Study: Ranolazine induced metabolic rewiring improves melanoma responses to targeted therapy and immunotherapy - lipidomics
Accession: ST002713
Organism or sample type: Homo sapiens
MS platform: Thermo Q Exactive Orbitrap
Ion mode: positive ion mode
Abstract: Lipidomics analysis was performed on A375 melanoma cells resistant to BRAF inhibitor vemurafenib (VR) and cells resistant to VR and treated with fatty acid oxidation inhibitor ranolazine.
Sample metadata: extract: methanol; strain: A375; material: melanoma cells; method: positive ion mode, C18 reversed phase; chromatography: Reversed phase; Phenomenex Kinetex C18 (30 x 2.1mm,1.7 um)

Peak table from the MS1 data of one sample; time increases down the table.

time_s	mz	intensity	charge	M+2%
14	478.702	5.5e5	-	-
14	354.780	5.4e5	-	-
14	424.785	5.3e5	-	-
14	412.738	4.8e5	-	-
14	199.991	4.7e5	-	-
14	306.823	4.4e5	-	-
15	384.915	5.1e6	-	-
15	442.874	5.0e6	-	-
15	444.871	4.6e6	-	-
15	302.829	3.9e6	-	-
15	386.912	3.3e6	-	-
15	526.874	3.1e6	-	-
15	524.877	2.9e6	-	-
15	304.826	2.6e6	-	-
15	302.912	2.6e6	-	-
15	502.830	2.5e6	-	-
15	666.836	1.9e6	-	-
15	584.833	1.9e6	-	-
15	422.824	1.9e6	-	-
15	362.868	1.9e6	-	-
15	360.871	1.8e6	-	-
15	500.833	1.7e6	-	-
15	560.789	1.7e6	-	-
15	304.909	1.6e6	-	-
15	162.951	1.6e6	-	-
15	582.836	1.4e6	-	-
15	446.868	1.4e6	-	-
15	642.791	1.3e6	-	-
15	724.795	1.3e6	-	-
15	504.827	1.3e6	-	-
15	476.788	1.2e6	-	-
15	664.838	1.2e6	-	-
15	360.788	1.2e6	-	-
15	362.785	1.2e6	-	-
15	748.840	1.2e6	-	-
15	562.786	1.1e6	-	-
15	558.791	1.0e6	-	-
15	586.830	9.7e5	-	-
15	238.880	9.7e5	-	-
15	640.794	9.4e5	-	-
